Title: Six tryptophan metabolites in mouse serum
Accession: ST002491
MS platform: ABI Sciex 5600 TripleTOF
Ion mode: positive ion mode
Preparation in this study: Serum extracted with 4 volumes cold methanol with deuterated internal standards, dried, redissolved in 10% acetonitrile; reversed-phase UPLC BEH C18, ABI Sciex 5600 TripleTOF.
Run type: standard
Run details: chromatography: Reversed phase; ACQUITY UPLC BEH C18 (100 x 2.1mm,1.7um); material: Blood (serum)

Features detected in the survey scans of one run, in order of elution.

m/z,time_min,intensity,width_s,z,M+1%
772.5831,13.69,8.8e3,70,-,-
337.1665,13.69,5.1e3,122,-,-
825.5454,13.69,4.0e3,26,-,-
811.0253,13.69,3.7e3,28,-,-
740.5202,13.69,2.9e3,26,-,-
826.5954,13.69,2.5e3,10,-,-
892.5861,13.69,1.7e3,23,-,-
756.1542,13.73,9.4e3,62,-,-
786.5266,13.73,7.4e3,101,-,-
806.0599,13.73,4.3e3,21,-,-
747.5715,13.73,3.7e3,16,-,-
339.1611,13.73,3.0e3,39,-,-
816.8238,13.73,2.5e3,21,-,-
820.6093,13.73,2.0e3,16,-,-
766.5520,13.77,1.2e4,132,1,74
830.5700,13.77,4.9e3,21,1,68
798.5965,13.77,4.2e3,41,-,-
799.6003,13.77,4.1e3,13,-,-
782.6311,13.77,4.1e3,8,1,42
793.5555,13.77,3.4e3,28,-,-
406.7470,13.77,3.3e3,41,2,58
774.5832,13.77,3.1e3,13,-,-
814.0453,13.77,2.6e3,18,-,-
802.5974,13.77,2.6e3,10,-,-
741.5251,13.77,2.3e3,26,-,-
808.0722,13.77,2.1e3,39,-,-
480.3324,13.77,2.1e3,60,-,-
756.5482,13.77,1.8e3,26,-,-
812.0444,13.77,1.6e3,34,-,-
768.5804,13.81,1.0e4,34,-,-
842.4029,13.81,3.7e3,26,-,-
848.5432,13.81,3.2e3,23,-,-
781.0761,13.81,2.9e3,21,-,-
842.9777,13.81,2.0e3,31,-,-
742.5647,13.81,1.9e3,13,-,-
822.5281,13.81,1.9e3,23,-,-
83.9965,13.81,1.4e3,44,-,-
758.5673,13.86,2.0e6,111,-,-
407.7478,13.86,7.7e3,119,2,56
860.4895,13.86,5.6e3,13,1,42
